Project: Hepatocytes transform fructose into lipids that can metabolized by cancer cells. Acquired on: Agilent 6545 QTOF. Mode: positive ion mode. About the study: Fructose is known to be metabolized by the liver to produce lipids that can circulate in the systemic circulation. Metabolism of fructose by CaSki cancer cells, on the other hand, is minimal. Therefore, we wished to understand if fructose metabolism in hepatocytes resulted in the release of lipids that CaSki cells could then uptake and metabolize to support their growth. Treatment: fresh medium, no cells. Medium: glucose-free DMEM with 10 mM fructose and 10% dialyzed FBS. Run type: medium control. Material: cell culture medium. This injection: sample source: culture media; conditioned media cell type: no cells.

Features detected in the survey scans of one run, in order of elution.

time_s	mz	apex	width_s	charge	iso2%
663	748.7	3.8e2	3	-	-
664	473.4	3.6e2	2	-	-
664	632.8	3.2e2	6	-	-
664	858.7	3.1e2	7	-	-
665	892.5	3.5e2	6	-	-
665	374.3	4.3e2	4	-	-
668	483.4	3.5e2	5	-	-
668	860.7	3.2e2	6	-	-
668	1080.8	2.9e2	6	-	-
669	1012.7	3.1e2	8	-	-
670	748.8	4.5e2	11	-	-
670	484.4	3.5e2	8	-	-
671	716.4	3.5e2	23	-	-
671	628.2	5.1e2	5	-	-
671	440.4	2.7e2	3	-	-
674	456.8	4.7e2	46	-	-
674	1036.8	4.5e2	6	1	-
674	660.0	3.4e2	7	-	-
675	682.0	3.6e2	5	-	-
675	904.7	2.9e2	10	-	-
676	748.8	4.7e2	16	-	-
677	858.7	3.4e2	9	-	-
678	836.8	4.9e2	192	-	-
678	236.9	4.0e2	6	-	-
678	340.4	4.6e2	19	-	-
678	892.5	3.3e2	11	-	-
678	632.8	3.1e2	3	-	-
678	654.8	2.9e2	7	-	-
679	992.7	4.9e2	8	-	-
679	860.7	2.7e2	4	-	-
680	571.9	4.4e2	13	-	-
680	505.9	4.3e2	9	-	-
680	681.5	4.0e2	7	-	-
680	716.4	4.0e2	15	-	-
681	593.9	4.6e2	29	-	-
681	616.0	3.4e2	8	-	-
682	401.3	4.0e2	4	-	-
682	858.7	3.1e2	6	-	-
683	638.0	2.9e2	10	-	-
683	473.4	2.8e2	6	-	-
684	1012.7	3.1e2	9	-	-
685	224.9	4.7e2	42	-	-
685	816.6	3.9e2	18	-	-
685	434.8	3.8e2	11	-	-
685	483.9	5.3e2	2	-	-
687	484.4	4.7e2	18	-	-
687	946.8	3.0e2	8	-	-
687	949.7	3.8e2	5	-	-
688	528.4	5.1e2	66	-	-
688	760.5	3.7e2	4	-	-
689	473.4	2.9e2	4	-	-
690	860.7	3.3e2	9	-	-
690	704.5	4.2e2	8	-	-
691	214.9	3.4e2	6	-	-
692	892.5	3.1e2	11	-	-
694	461.4	3.9e2	5	-	-
694	716.4	3.8e2	9	-	-
695	990.7	3.0e2	10	-	-
695	772.6	3.4e2	11	-	-
696	236.9	2.9e2	9	-	-
697	429.2	4.4e2	5	-	-
697	946.8	3.0e2	10	-	-
697	848.5	4.8e2	69	-	-
697	748.8	3.8e2	6	-	-
698	760.5	3.9e2	45	-	-
699	948.7	2.6e2	8	-	-
699	456.8	4.0e2	35	-	-
699	728.6	2.4e2	3	-	-
701	484.4	3.4e2	17	-	-
701	338.3	2.7e2	6	-	-
701	858.7	3.6e2	14	-	-
702	748.8	3.1e2	3	-	-
703	632.8	3.5e2	6	-	-
703	1012.7	3.0e2	5	-	-
704	236.9	3.2e2	8	-	-
705	704.5	3.2e2	5	-	-
707	610.8	2.7e2	4	-	-
708	748.7	3.2e2	4	-	-
708	728.6	3.1e2	11	-	-
709	637.5	3.7e2	14	-	-
709	748.8	3.4e2	4	-	-
709	434.8	4.1e2	10	-	-
709	716.4	3.3e2	10	-	-
710	792.8	5.4e2	49	-	-
710	412.9	3.4e2	9	-	-
711	505.4	4.5e2	15	-	-
712	536.4	4.6e2	5	-	-
714	684.6	3.1e2	9	-	-
714	858.7	3.4e2	14	-	-
715	880.7	2.9e2	7	-	-
716	571.4	3.3e2	17	-	-
718	304.3	3.4e2	4	-	-
719	860.7	3.3e2	13	-	-
721	549.4	4.2e2	22	-	-
721	632.8	3.5e2	11	-	-
721	637.5	3.3e2	11	-	-
722	527.4	3.1e2	4	-	-
723	339.3	3.6e2	8	-	-
728	1094.5	3.6e2	4	-	-
730	704.5	3.1e2	9	-	-
730	904.7	2.5e2	3	-	-
730	434.8	3.5e2	17	-	-
731	748.8	3.0e2	4	-	-
731	458.4	5.1e2	7	-	-
734	456.8	4.1e2	14	-	-
734	748.8	3.5e2	12	-	-
734	412.9	3.4e2	10	-	-
734	892.5	3.3e2	24	-	-
734	484.4	3.7e2	8	-	-
734	637.5	3.1e2	4	-	-
736	660.7	5.0e2	20	-	-
740	484.4	3.0e2	5	-	-
740	820.5	2.6e2	4	-	-
740	704.5	3.3e2	5	-	-
741	892.5	2.8e2	3	-	-
742	236.9	3.1e2	16	-	-
742	257.2	2.5e2	5	-	-
742	990.7	3.0e2	4	-	-
743	1263.6	3.1e2	2	-	-
743	1095.5	3.5e2	13	-	-
744	716.4	3.0e2	4	-	-
745	456.8	3.0e2	13	-	-
746	892.5	3.5e2	10	-	-
747	640.5	5.0e2	8	-	-
747	792.8	4.3e2	8	-	-
747	214.9	3.4e2	11	-	-
747	286.9	3.1e2	9	-	-
748	434.8	4.2e2	47	-	-
750	484.4	3.2e2	5	-	-
751	816.6	2.3e2	4	-	-
755	528.4	3.2e2	3	-	-
758	484.4	3.7e2	4	-	-
759	596.5	5.2e2	9	-	-
759	672.4	2.7e2	2	-	-
759	728.6	2.6e2	2	-	-
759	430.4	4.4e2	8	-	-
759	660.5	4.2e2	11	-	-
759	880.7	3.8e2	13	-	-
759	642.4	3.0e2	2	-	-
759	748.7	2.8e2	7	-	-
760	716.4	3.4e2	16	-	-
760	712.5	4.1e2	2	-	-
761	236.9	4.6e2	12	-	-
761	456.8	4.2e2	14	-	-
761	304.9	2.6e2	4	-	-
761	302.2	5.4e2	6	-	-
762	276.3	5.3e2	5	-	-
762	224.9	4.8e2	75	-	-
762	334.3	5.2e2	5	-	-
762	1095.1	4.9e2	5	-	-
762	1095.3	3.6e2	5	-	-
763	278.2	2.8e2	5	-	-
763	748.7	2.8e2	2	-	-
764	307.3	4.1e2	3	-	-
764	412.9	3.7e2	11	-	-
764	892.5	3.3e2	14	-	-
765	700.4	2.5e2	4	-	-
766	792.8	4.8e2	22	-	-
768	286.9	3.8e2	10	-	-
768	660.5	3.1e2	6	-	-
769	303.3	5.5e2	5	-	-
769	440.4	2.9e2	4	-	-
770	170.2	4.8e2	6	-	-
770	240.2	4.8e2	6	-	-
770	552.5	5.1e2	8	-	-
770	621.6	3.8e2	5	-	-
770	296.3	3.6e2	4	-	-
771	268.3	4.6e2	5	-	-
771	226.2	4.6e2	5	-	-
772	804.5	3.9e2	117	-	-
775	792.8	3.8e2	8	-	-
780	456.8	4.2e2	35	-	-
780	236.9	3.8e2	4	-	-
781	892.5	3.5e2	6	-	-
781	770.8	3.0e2	4	-	-
783	304.3	3.5e2	7	-	-
784	792.8	3.9e2	5	-	-
784	716.4	3.3e2	21	-	-
784	702.2	4.4e2	4	-	-
784	858.7	3.9e2	3	-	-
786	796.6	3.2e2	7	-	-
787	792.8	3.3e2	3	-	-
787	880.7	2.7e2	4	-	-
788	616.5	4.0e2	102	-	-
788	528.4	4.2e2	39	-	-
788	770.8	3.1e2	4	-	-
788	507.4	2.7e2	5	-	-
789	412.9	2.6e2	2	-	-
789	572.4	4.7e2	15	-	-
790	484.8	2.6e2	3	-	-
793	360.3	5.4e2	6	-	-
795	484.4	3.8e2	25	-	-
795	892.5	3.0e2	19	-	-
796	224.9	4.4e2	43	-	-
796	880.7	2.4e2	3	-	-
796	796.6	3.1e2	4	-	-
798	625.4	4.1e2	3	-	-
798	726.5	3.9e2	5	-	-
798	669.4	3.7e2	5	-	-
799	528.4	3.7e2	4	-	-
